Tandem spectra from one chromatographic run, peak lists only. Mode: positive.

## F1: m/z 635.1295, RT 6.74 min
[123.0405,8]; [137.0582,9]; [137.0915,8]; [139.0346,6]; [169.0871,6]; [181.0807,11]; [188.9947,5]; [211.0943,6]; [228.0876,6]; [230.0050,5]; [237.1126,8]; [269.2418,6]; [281.1327,6]; [292.1533,6]; [329.1578,11]; [379.2977,5]; [633.4354,8]; [635.1309,100]

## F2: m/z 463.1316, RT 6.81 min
[97.0685,26]; [123.0405,23]; [123.0825,22]; [149.0452,37]; [190.9999,62]; [193.0799,22]; [207.0325,100]; [223.0284,26]; [223.0632,93]; [224.0685,41]; [225.0439,54]; [248.9885,24]; [281.0515,70]; [297.0833,25]; [299.0633,65]; [300.0713,19]; [355.0812,34]; [461.3484,43]

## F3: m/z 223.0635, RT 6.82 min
[113.0594,18]; [116.9277,10]; [118.9984,10]; [153.9599,16]; [158.9740,10]; [175.9755,27]; [178.9610,11]; [182.9643,19]; [191.0010,81]; [192.0009,11]; [195.1426,11]; [200.9713,21]; [207.0328,100]; [208.0362,27]; [209.0166,27]; [210.0112,11]; [220.9182,11]; [223.0641,74]

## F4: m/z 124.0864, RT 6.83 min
[79.0539,6]; [81.0136,12]; [97.9333,10]; [113.9624,7]; [115.9644,42]; [116.9692,18]; [124.0847,100]

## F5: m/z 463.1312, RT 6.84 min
[149.0431,19]; [190.9996,45]; [207.0332,44]; [223.0220,21]; [223.0656,100]; [224.0660,33]; [225.0494,73]; [226.0459,25]; [248.9899,33]; [267.0005,24]; [281.0482,37]; [285.0170,27]; [297.0841,34]; [298.0784,25]; [299.0645,69]; [300.0742,21]; [301.0623,22]; [355.0660,39]

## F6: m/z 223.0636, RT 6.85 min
[114.9571,13]; [126.9671,9]; [135.9093,11]; [153.9590,12]; [155.9732,12]; [161.1430,9]; [162.9338,13]; [164.9893,9]; [168.9059,9]; [182.9654,10]; [191.0007,32]; [192.0033,11]; [200.9717,17]; [207.0327,86]; [208.0403,23]; [209.0148,26]; [210.0148,12]; [223.0641,100]

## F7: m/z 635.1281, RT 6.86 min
[148.0501,7]; [158.0590,7]; [167.0265,7]; [181.0852,10]; [182.0873,9]; [191.0025,7]; [213.0442,11]; [223.0649,9]; [237.1447,7]; [311.1449,11]; [329.1732,7]; [359.0500,7]; [395.2008,9]; [431.0801,8]; [431.1163,10]; [621.3975,7]; [633.4871,9]; [635.1307,100]

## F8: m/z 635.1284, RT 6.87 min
[109.1020,13]; [123.0472,8]; [123.0790,8]; [127.0790,8]; [154.9922,11]; [165.0552,9]; [209.0808,15]; [223.0965,8]; [245.0710,7]; [281.1623,7]; [314.1660,11]; [325.1976,8]; [343.1666,12]; [348.6683,8]; [349.2032,9]; [632.3070,9]; [633.3360,12]; [635.1320,100]

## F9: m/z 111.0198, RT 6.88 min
[77.9988,15]; [78.9986,43]; [79.9975,14]; [83.9955,25]; [84.0469,4]; [87.0038,58]; [88.0037,100]; [89.0010,19]; [91.0084,6]; [93.0001,12]; [96.0087,13]; [97.0096,65]; [98.0046,37]; [98.9988,5]; [99.0137,7]; [100.0124,11]; [101.0082,11]; [106.0137,30]

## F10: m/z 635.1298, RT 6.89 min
[95.0859,17]; [100.0882,10]; [123.0395,24]; [179.0620,11]; [193.0831,10]; [195.1093,13]; [221.1094,10]; [280.1408,10]; [281.1563,10]; [292.1855,11]; [295.1116,11]; [312.1546,13]; [319.2198,12]; [322.0686,10]; [337.2094,11]; [349.2083,10]; [455.0541,10]; [635.1308,100]

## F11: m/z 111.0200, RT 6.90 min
[77.9990,17]; [78.9986,37]; [83.9970,18]; [87.0036,31]; [88.0037,100]; [89.0013,24]; [93.0030,10]; [96.0083,8]; [97.0088,73]; [97.9993,22]; [98.9976,9]; [100.0135,24]; [101.0102,4]; [101.9482,5]; [106.0151,17]; [107.0132,6]; [109.0179,11]

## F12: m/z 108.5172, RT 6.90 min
[77.0025,13]; [77.9991,100]; [86.0033,11]; [87.0031,76]; [94.0114,9]; [96.0142,12]; [98.0129,22]; [98.0340,11]

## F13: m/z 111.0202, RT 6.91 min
[77.9986,12]; [78.9986,64]; [79.9964,6]; [82.9951,12]; [83.9970,10]; [84.9929,5]; [87.0035,83]; [88.0038,100]; [89.0027,25]; [91.0068,14]; [96.0094,13]; [97.0087,91]; [98.0051,37]; [98.9957,8]; [99.0099,7]; [100.0133,12]; [106.0162,10]; [109.0192,17]

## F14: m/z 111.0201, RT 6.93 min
[77.9987,19]; [78.9993,31]; [79.9971,12]; [82.9988,6]; [83.9967,18]; [87.0037,41]; [88.0040,71]; [89.0028,23]; [91.0103,8]; [96.0098,7]; [97.0090,100]; [98.0017,18]; [98.9982,5]; [99.0134,6]; [100.0116,17]; [101.0112,8]; [106.0148,15]; [109.0168,8]

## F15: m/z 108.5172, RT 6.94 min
[77.9983,65]; [86.0063,18]; [87.0055,100]; [89.0077,14]; [96.0115,10]; [97.0022,16]

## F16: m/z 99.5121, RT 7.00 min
[78.9968,16]; [88.0030,100]; [88.0225,15]; [89.0017,32]; [93.0039,16]; [96.0048,14]; [97.0093,40]; [98.0077,35]

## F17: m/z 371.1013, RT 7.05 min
[91.0584,14]; [123.0406,7]; [178.9640,8]; [197.0788,6]; [248.9889,7]; [250.9683,10]; [266.9977,26]; [267.9949,6]; [268.9799,13]; [281.0518,14]; [283.0357,6]; [285.0113,71]; [286.0100,19]; [299.0633,12]; [355.0701,100]; [356.0728,24]; [357.0688,24]; [369.2000,6]

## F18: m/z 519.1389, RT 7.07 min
[147.0650,50]; [149.0448,45]; [167.0537,23]; [225.0425,19]; [248.9885,18]; [265.0208,20]; [267.0034,18]; [281.0504,67]; [282.0534,21]; [283.0378,21]; [299.0623,100]; [300.0621,28]; [301.0604,12]; [326.9690,33]; [344.9776,21]; [359.0290,17]; [415.0369,38]; [417.0439,12]

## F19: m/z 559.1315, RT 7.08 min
[191.0030,1]; [207.0323,3]; [209.0302,2]; [223.0642,3]; [224.0655,2]; [225.0574,2]; [226.0441,1]; [227.0419,1]; [268.9967,1]; [281.0504,1]; [283.0490,1]; [301.0601,2]; [355.0674,1]; [357.0666,3]; [358.0679,1]; [372.1047,1]; [373.0981,3]; [559.1320,100]

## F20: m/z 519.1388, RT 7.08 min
[147.0655,37]; [149.0443,44]; [167.0555,22]; [207.0329,12]; [239.0942,11]; [248.9890,15]; [265.0195,16]; [281.0510,54]; [282.0536,16]; [283.0344,12]; [299.0624,100]; [300.0633,30]; [301.0602,13]; [326.9653,19]; [344.9783,22]; [359.0262,13]; [415.0373,29]; [416.0366,14]

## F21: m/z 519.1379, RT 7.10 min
[147.0677,25]; [149.0452,29]; [167.0556,7]; [221.0845,7]; [223.0628,15]; [225.0523,9]; [248.9910,7]; [267.0013,11]; [281.0499,41]; [282.0518,14]; [283.0321,8]; [299.0610,100]; [300.0594,16]; [326.9668,9]; [359.0251,8]; [415.0387,31]; [417.0309,9]; [517.3883,11]

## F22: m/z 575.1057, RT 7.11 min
[97.0647,14]; [133.1000,16]; [140.0770,19]; [164.1522,16]; [181.0853,15]; [197.0739,20]; [239.0901,29]; [259.0333,15]; [267.1183,19]; [277.1133,25]; [289.1298,14]; [299.0592,22]; [313.1761,18]; [327.1063,16]; [333.0925,19]; [387.1691,14]; [415.0333,15]; [573.4333,100]

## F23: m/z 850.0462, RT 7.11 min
[111.9815,6]; [137.0585,6]; [197.0793,8]; [207.9154,6]; [215.9618,9]; [227.9284,12]; [245.9362,11]; [248.9148,7]; [299.9275,7]; [409.1865,5]; [415.2137,5]; [523.9482,6]; [563.9727,7]; [584.9801,5]; [635.9890,5]; [675.9800,10]; [808.0042,100]; [809.0018,9]

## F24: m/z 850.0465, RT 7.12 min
[97.0644,8]; [115.0374,5]; [123.0426,12]; [149.9475,5]; [197.0824,6]; [212.9145,9]; [223.0932,6]; [228.9092,14]; [246.9223,6]; [319.9367,5]; [328.9657,6]; [330.1703,5]; [471.9492,5]; [483.2244,5]; [675.9714,9]; [808.0044,100]; [809.0037,25]; [850.0417,20]

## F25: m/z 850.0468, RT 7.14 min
[111.9776,6]; [165.9476,8]; [184.9954,6]; [197.0758,7]; [212.9135,6]; [227.9260,13]; [228.9128,7]; [245.9380,8]; [248.9166,7]; [299.9273,8]; [563.9749,8]; [675.9700,9]; [693.9990,8]; [808.0007,100]; [808.9995,18]; [846.5375,6]; [847.4185,6]; [850.0475,19]

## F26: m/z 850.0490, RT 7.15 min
[175.9913,5]; [179.0377,4]; [193.0812,6]; [210.9251,5]; [225.9319,6]; [226.9132,5]; [228.9131,5]; [299.9335,9]; [319.9396,5]; [348.9794,5]; [451.9564,8]; [469.2664,5]; [521.3414,5]; [563.9839,6]; [675.9756,15]; [807.9947,100]; [809.0146,10]; [850.0526,11]

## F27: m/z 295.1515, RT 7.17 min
[107.0107,21]; [109.1033,18]; [123.0782,37]; [137.0622,21]; [152.8705,25]; [165.0887,38]; [167.0872,19]; [195.0966,59]; [200.8570,19]; [208.0355,23]; [209.0805,27]; [221.1273,23]; [225.0448,34]; [229.0011,25]; [248.9880,29]; [265.0139,55]; [293.2011,22]; [295.1511,100]

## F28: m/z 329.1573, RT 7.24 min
[77.0089,10]; [109.0655,12]; [110.1028,10]; [123.0436,13]; [137.0552,19]; [175.1485,11]; [197.0785,11]; [201.0506,14]; [211.1018,10]; [223.0614,12]; [223.1776,11]; [225.8853,11]; [245.8780,14]; [263.1593,10]; [295.0018,10]; [327.1486,19]; [327.2939,11]; [329.1551,100]

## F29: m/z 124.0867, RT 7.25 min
[84.9454,6]; [88.1056,3]; [93.0675,6]; [95.0841,12]; [102.9574,5]; [106.0765,6]; [115.9443,5]; [115.9659,20]; [116.9692,7]; [124.0856,100]

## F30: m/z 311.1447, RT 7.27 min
[82.0730,53]; [83.0845,68]; [93.0751,94]; [95.0863,48]; [97.1005,100]; [109.0637,40]; [109.1008,52]; [111.1160,86]; [114.0914,76]; [123.1217,76]; [184.9934,41]; [198.1926,48]; [212.2001,66]; [236.1310,54]; [275.2547,44]; [293.2834,50]; [309.1323,49]; [309.1579,91]

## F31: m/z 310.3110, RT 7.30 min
[83.0853,40]; [97.0647,26]; [121.1037,20]; [134.0879,21]; [135.1172,28]; [137.0589,25]; [138.0649,32]; [142.1264,29]; [181.0806,48]; [193.0806,24]; [195.1057,30]; [197.0800,22]; [199.0536,20]; [202.8722,21]; [237.1076,37]; [275.2734,36]; [293.2867,37]; [310.3083,100]

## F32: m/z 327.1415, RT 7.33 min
[82.0717,35]; [123.0427,100]; [138.0622,67]; [139.0718,41]; [140.9978,52]; [154.0961,40]; [164.0939,40]; [165.0490,59]; [167.0470,37]; [192.9976,43]; [212.8711,42]; [230.8689,45]; [255.1188,79]; [261.8946,53]; [281.8996,40]; [305.1983,36]; [325.1157,61]; [327.1452,69]

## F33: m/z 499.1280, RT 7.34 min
[99.0448,2]; [120.0880,2]; [123.0414,3]; [123.0823,3]; [137.0576,3]; [137.1365,2]; [150.0639,2]; [179.0747,3]; [197.0795,3]; [209.0869,3]; [223.1132,2]; [237.0788,2]; [238.0848,3]; [362.0237,3]; [423.1973,2]; [431.0961,3]; [497.2360,2]; [499.1267,100]

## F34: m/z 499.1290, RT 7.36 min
[97.0638,9]; [99.0426,5]; [123.0412,10]; [135.0817,5]; [169.0492,4]; [181.0843,4]; [207.0324,8]; [208.0510,4]; [220.1071,5]; [237.0808,4]; [237.1108,4]; [238.0802,4]; [239.0748,9]; [253.1132,4]; [361.0276,6]; [369.1855,4]; [497.3094,5]; [499.1276,100]

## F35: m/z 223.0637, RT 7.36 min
[114.9497,15]; [116.9715,15]; [118.9454,21]; [120.1273,16]; [129.1021,14]; [129.9327,16]; [135.0468,16]; [137.9679,26]; [139.9533,15]; [156.9900,19]; [177.0877,20]; [182.9630,22]; [183.9639,17]; [190.0240,17]; [191.0016,55]; [207.0311,100]; [209.0113,30]; [210.0142,57]

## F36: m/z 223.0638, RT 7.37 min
[98.0174,11]; [130.9104,8]; [137.0629,7]; [137.9634,7]; [142.9751,8]; [144.9204,7]; [155.9805,7]; [156.9758,8]; [165.0911,14]; [189.0238,8]; [191.0001,37]; [200.9713,16]; [207.0017,8]; [207.0335,100]; [207.9640,9]; [208.0345,12]; [209.0097,23]; [223.0635,87]

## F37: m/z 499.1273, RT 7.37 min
[87.0553,16]; [123.0428,24]; [181.0859,17]; [187.1477,15]; [193.0857,22]; [197.0770,14]; [209.0818,21]; [225.0712,17]; [238.0775,14]; [239.0776,24]; [251.0984,14]; [251.1355,14]; [269.1338,15]; [277.1437,14]; [280.8063,17]; [313.1652,24]; [497.2425,44]; [499.1257,100]

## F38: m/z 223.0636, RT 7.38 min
[98.0606,15]; [101.0616,17]; [137.9650,31]; [138.9731,30]; [151.0351,15]; [161.9659,23]; [182.9630,33]; [183.9735,22]; [185.9928,15]; [187.1424,15]; [190.9996,40]; [193.0021,24]; [196.9384,16]; [200.9745,25]; [207.0318,100]; [208.0400,30]; [209.0115,38]; [223.0656,85]

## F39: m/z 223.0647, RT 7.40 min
[123.0784,26]; [123.1151,23]; [143.9557,16]; [151.0287,15]; [155.9766,19]; [159.9447,21]; [162.1350,17]; [177.9579,16]; [179.1464,15]; [182.9637,21]; [189.1274,16]; [191.0023,74]; [192.9947,32]; [200.9752,17]; [205.1119,23]; [207.0314,100]; [209.0102,18]; [223.0627,92]

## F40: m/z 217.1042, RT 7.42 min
[83.0494,7]; [92.0512,15]; [95.0868,6]; [116.0791,8]; [133.9306,11]; [135.9281,12]; [137.9780,11]; [142.9750,6]; [159.0789,7]; [174.9538,4]; [175.0050,8]; [183.1117,10]; [217.1010,100]

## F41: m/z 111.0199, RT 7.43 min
[77.9984,8]; [78.9991,46]; [79.9965,9]; [83.9962,10]; [87.0048,16]; [88.0036,100]; [89.0011,15]; [91.0062,5]; [97.0086,55]; [97.9998,21]; [99.0122,5]; [100.0133,21]; [101.0109,11]; [106.0147,18]; [107.0117,6]

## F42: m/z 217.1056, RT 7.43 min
[97.0651,12]; [103.0514,9]; [124.0834,25]; [132.9723,11]; [133.9321,10]; [142.9650,11]; [152.0323,16]; [156.9828,19]; [158.1565,10]; [173.0064,9]; [174.9599,16]; [193.0093,7]; [217.1033,100]

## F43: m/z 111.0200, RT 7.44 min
[77.9980,4]; [78.9979,35]; [79.9963,12]; [82.9982,7]; [83.9962,18]; [84.9938,8]; [87.0037,27]; [88.0037,100]; [89.0010,13]; [92.9990,4]; [97.0097,68]; [98.0015,19]; [98.9973,5]; [100.0131,22]; [101.0110,6]; [106.0147,23]; [109.0188,13]

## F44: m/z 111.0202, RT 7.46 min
[78.9989,38]; [79.9961,15]; [82.9955,5]; [83.9968,15]; [87.0034,8]; [88.0038,100]; [89.0006,9]; [89.9981,4]; [91.0091,11]; [93.0021,8]; [96.0089,6]; [97.0095,63]; [98.0022,29]; [100.0128,24]; [101.0149,4]; [106.0146,28]; [107.0131,5]; [109.0169,10]

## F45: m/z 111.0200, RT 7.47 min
[78.9991,64]; [79.9966,11]; [82.9961,5]; [83.9971,12]; [84.9950,7]; [87.0050,30]; [88.0040,100]; [89.0020,21]; [91.0075,7]; [93.0021,6]; [96.0116,5]; [97.0090,93]; [98.0065,19]; [99.0127,10]; [100.0128,15]; [101.0102,8]; [106.0145,34]; [109.0195,7]

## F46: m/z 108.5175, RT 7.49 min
[77.9983,64]; [86.0070,72]; [87.0037,100]; [96.0087,51]; [97.0091,65]

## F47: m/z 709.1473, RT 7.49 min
[93.0657,7]; [123.0390,8]; [137.0502,8]; [167.9944,8]; [179.0652,8]; [181.0875,7]; [197.0761,11]; [223.0916,7]; [224.0943,8]; [235.1340,7]; [275.1320,7]; [303.0588,7]; [315.1275,7]; [345.1614,8]; [579.9766,10]; [622.0402,8]; [707.5268,12]; [709.1452,100]

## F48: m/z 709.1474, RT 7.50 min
[113.0592,11]; [123.0412,16]; [123.0774,13]; [137.0433,13]; [137.0604,18]; [171.0606,11]; [191.0716,12]; [197.0761,25]; [297.0676,11]; [356.0702,10]; [368.2433,11]; [369.1821,12]; [391.1898,10]; [403.1902,19]; [423.1496,10]; [705.5623,10]; [707.3796,18]; [709.1500,100]

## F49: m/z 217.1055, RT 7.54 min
[107.0830,9]; [120.0793,5]; [133.9272,5]; [151.9407,12]; [163.0699,7]; [174.9549,13]; [175.0532,4]; [177.0811,7]; [180.9905,7]; [191.9824,7]; [199.0845,7]; [217.1057,100]

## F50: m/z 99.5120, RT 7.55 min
[78.9997,28]; [79.9952,11]; [80.9726,16]; [82.9957,17]; [83.0857,11]; [83.9967,11]; [87.0010,12]; [88.0040,60]; [89.0035,12]; [93.0031,12]; [97.0090,100]; [98.0054,38]

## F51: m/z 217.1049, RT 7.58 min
[90.9754,9]; [98.0658,11]; [105.9709,8]; [107.0837,14]; [116.0492,7]; [120.9715,11]; [135.9250,8]; [142.9649,7]; [151.9484,15]; [193.9491,8]; [194.8674,8]; [195.0972,12]; [210.8755,8]; [217.1062,100]

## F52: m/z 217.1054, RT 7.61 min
[95.0508,8]; [102.9433,9]; [133.9310,28]; [133.9661,11]; [134.0809,10]; [149.0070,10]; [150.9164,5]; [168.9770,10]; [174.9517,6]; [184.9878,11]; [188.9768,9]; [215.1269,8]; [217.1048,100]

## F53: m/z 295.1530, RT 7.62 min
[85.0644,13]; [109.0634,11]; [126.0966,13]; [153.0554,12]; [193.0610,12]; [210.8931,13]; [213.8865,13]; [226.1165,12]; [228.8914,13]; [235.1284,16]; [237.1085,11]; [266.9942,24]; [275.1064,11]; [281.0506,36]; [293.0960,15]; [293.1342,23]; [293.1772,30]; [295.1534,100]

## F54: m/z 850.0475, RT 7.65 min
[123.0407,6]; [181.0858,5]; [223.0940,5]; [227.9323,8]; [245.9350,9]; [246.9199,8]; [248.9123,6]; [249.9023,5]; [345.2140,6]; [349.2026,6]; [453.2135,6]; [456.8719,5]; [655.9694,5]; [675.9711,12]; [808.0015,100]; [808.9993,21]; [810.0226,6]; [850.0558,13]

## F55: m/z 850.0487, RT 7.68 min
[137.0570,8]; [175.9869,5]; [212.9211,5]; [230.9235,6]; [246.9216,10]; [317.9328,5]; [319.9344,8]; [323.1476,5]; [403.1938,5]; [455.2253,4]; [517.2306,4]; [563.9691,5]; [675.9636,5]; [676.0066,4]; [807.9999,100]; [809.0134,18]; [847.6281,5]; [850.0411,15]

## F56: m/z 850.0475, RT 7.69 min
[123.0404,9]; [137.0554,7]; [193.0809,9]; [197.0757,7]; [226.9165,6]; [227.9324,13]; [236.9577,7]; [295.1477,7]; [297.0881,6]; [337.1994,8]; [370.9761,6]; [457.2144,8]; [475.2082,9]; [525.2637,6]; [675.9837,17]; [808.0068,100]; [809.0046,23]; [850.0485,14]

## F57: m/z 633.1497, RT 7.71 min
[123.0445,4]; [137.0560,5]; [149.0466,3]; [207.0307,3]; [208.0379,4]; [223.0624,5]; [255.1228,4]; [271.1226,4]; [307.1896,4]; [321.1636,4]; [329.1587,10]; [355.0755,5]; [356.0687,5]; [373.0941,5]; [441.2475,4]; [631.3129,5]; [631.4764,6]; [633.1484,100]

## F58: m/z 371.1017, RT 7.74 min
[91.0571,23]; [149.0451,13]; [248.9891,8]; [250.9666,21]; [251.9686,9]; [265.0222,10]; [266.9993,57]; [267.9991,12]; [268.9795,21]; [278.9749,8]; [281.0511,13]; [283.0325,9]; [285.0094,69]; [286.0110,21]; [299.0615,18]; [355.0709,100]; [356.0719,36]; [357.0703,15]

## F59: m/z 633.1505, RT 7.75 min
[207.0332,2]; [208.0349,2]; [223.0632,3]; [224.0668,1]; [225.0596,2]; [266.9992,1]; [281.0506,2]; [297.0814,1]; [299.0609,1]; [355.0726,3]; [356.0688,3]; [357.0689,4]; [358.0703,2]; [371.1013,2]; [372.1037,2]; [373.1013,3]; [374.1020,2]; [633.1505,100]

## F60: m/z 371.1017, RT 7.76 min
[91.0545,19]; [149.0455,15]; [181.0837,14]; [209.0102,13]; [248.9841,16]; [250.9677,17]; [267.0004,60]; [267.9998,14]; [268.9762,23]; [281.0478,17]; [285.0114,80]; [286.0158,13]; [287.0051,23]; [299.0615,18]; [355.0702,100]; [356.0690,22]; [357.0676,19]; [369.1918,27]

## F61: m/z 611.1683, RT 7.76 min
[149.0455,15]; [191.0011,14]; [207.0331,41]; [223.0652,55]; [225.0436,21]; [250.9678,15]; [266.9981,25]; [281.0514,24]; [285.0087,29]; [299.0599,17]; [355.0701,100]; [356.0704,27]; [357.0705,22]; [371.1021,70]; [372.1037,27]; [373.0959,14]; [429.0889,23]; [446.1230,13]

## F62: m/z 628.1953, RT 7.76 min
[190.9998,15]; [207.0316,59]; [223.0638,84]; [224.0621,20]; [225.0419,46]; [265.0216,20]; [267.0005,37]; [281.0506,56]; [285.0105,42]; [297.0814,27]; [299.0611,66]; [355.0730,100]; [356.0736,24]; [357.0712,20]; [371.1008,71]; [372.1042,29]; [373.0988,14]; [430.0866,17]

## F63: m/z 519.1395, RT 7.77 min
[123.0401,14]; [147.0645,67]; [149.0452,78]; [150.0460,15]; [167.0561,55]; [239.0961,26]; [281.0529,59]; [299.0648,100]; [300.0616,18]; [301.0597,16]; [326.9644,35]; [344.9748,65]; [345.9728,21]; [359.0303,48]; [415.0357,70]; [416.0389,17]; [417.0358,44]; [517.4189,14]

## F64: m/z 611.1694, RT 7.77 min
[123.0416,26]; [190.9978,22]; [207.0318,27]; [209.1221,21]; [223.0632,39]; [225.0433,45]; [266.9957,77]; [268.9713,24]; [281.0472,57]; [285.0077,39]; [299.0762,21]; [341.0180,25]; [355.0709,100]; [356.0712,36]; [371.1003,95]; [429.0827,20]; [609.3251,23]; [609.3643,74]

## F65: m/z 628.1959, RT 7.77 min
[123.0408,34]; [137.0620,28]; [207.0306,35]; [207.1053,28]; [209.0728,41]; [223.0637,49]; [225.0425,30]; [248.9915,30]; [265.0151,28]; [267.0000,49]; [281.0510,41]; [285.0104,40]; [299.0692,31]; [323.1442,31]; [355.0707,37]; [371.1021,100]; [625.2964,34]; [626.3199,32]

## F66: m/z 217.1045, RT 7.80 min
[79.0522,15]; [95.0859,5]; [97.0621,15]; [116.9684,13]; [127.0770,20]; [135.9222,14]; [147.0929,10]; [150.9813,11]; [151.9425,12]; [174.9546,7]; [176.9488,13]; [176.9776,22]; [195.1530,9]; [198.1436,10]; [217.1044,100]

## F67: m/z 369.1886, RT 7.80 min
[80.9479,20]; [83.0874,22]; [123.0439,72]; [137.0572,29]; [139.0809,19]; [167.0325,18]; [181.0833,29]; [182.0849,20]; [237.1125,48]; [255.1247,21]; [266.9939,19]; [285.0095,30]; [325.1593,20]; [355.0722,81]; [367.1342,32]; [367.1737,41]; [367.2134,33]; [369.1903,100]

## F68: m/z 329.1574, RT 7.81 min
[80.0206,43]; [95.0487,20]; [107.0836,17]; [113.1329,14]; [123.0422,23]; [137.0615,17]; [154.9995,19]; [169.0968,16]; [183.0595,33]; [190.0853,15]; [197.0769,39]; [211.0955,15]; [217.1646,16]; [255.1202,19]; [263.8806,17]; [327.1409,16]; [327.1833,14]; [329.1544,100]

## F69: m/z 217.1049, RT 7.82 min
[133.9342,15]; [145.9570,13]; [191.0083,8]; [191.9767,11]; [198.1902,7]; [202.9940,7]; [217.1047,100]

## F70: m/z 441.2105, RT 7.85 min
[123.0409,64]; [137.1297,26]; [138.0657,25]; [139.1101,34]; [161.1371,34]; [179.1052,30]; [181.0838,50]; [183.0673,25]; [209.0776,49]; [235.1294,33]; [251.0980,31]; [251.1340,27]; [255.1201,42]; [311.1397,43]; [369.1647,25]; [439.1927,36]; [439.2559,29]; [441.2103,100]

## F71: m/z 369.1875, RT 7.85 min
[79.0533,14]; [97.0669,26]; [109.1031,19]; [123.0412,100]; [123.0810,24]; [125.0958,18]; [137.0588,34]; [150.1404,14]; [151.0430,15]; [181.0520,16]; [183.0733,14]; [237.1115,21]; [243.1434,14]; [255.1217,18]; [295.1511,20]; [367.1771,56]; [367.2073,32]; [369.1890,53]

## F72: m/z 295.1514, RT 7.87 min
[83.0826,31]; [93.0690,26]; [97.1051,28]; [109.0997,33]; [123.0406,58]; [123.0798,20]; [130.1033,21]; [137.0576,25]; [163.0776,22]; [177.0871,38]; [190.9997,31]; [237.1105,21]; [249.8875,22]; [265.0176,33]; [281.0505,36]; [293.1372,52]; [293.1708,29]; [295.1530,100]

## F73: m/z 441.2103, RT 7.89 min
[97.0643,24]; [123.0413,100]; [123.0792,24]; [133.0998,27]; [135.1158,28]; [137.0625,38]; [169.0977,22]; [177.0954,26]; [195.0999,37]; [197.0769,50]; [221.1143,26]; [255.1159,24]; [311.1373,26]; [325.1713,28]; [351.1764,23]; [439.2091,31]; [439.2303,34]; [441.2042,65]

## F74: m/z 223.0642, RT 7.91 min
[96.0528,14]; [126.9677,14]; [137.0911,17]; [138.9708,14]; [141.9354,15]; [153.9596,31]; [157.0996,14]; [167.9610,15]; [171.0630,16]; [177.9553,20]; [182.9627,46]; [190.9994,17]; [192.0077,18]; [200.9718,27]; [200.9982,17]; [207.0317,100]; [208.0346,18]; [209.0119,32]

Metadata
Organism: Eggerthella lenta
Instrument: maXis
Study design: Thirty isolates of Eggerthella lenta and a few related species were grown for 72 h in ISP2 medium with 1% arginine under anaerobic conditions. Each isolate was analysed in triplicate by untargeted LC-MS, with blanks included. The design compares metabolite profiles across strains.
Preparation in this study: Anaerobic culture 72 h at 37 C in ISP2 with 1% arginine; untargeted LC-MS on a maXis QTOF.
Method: maXis
Setting: anaerobic, 37 C
Strain: DSM2243UCSF
Medium: ISP2 with 1% arginine
Time: 72 h
Study: UCSF E lenta cultures of 30 isolates
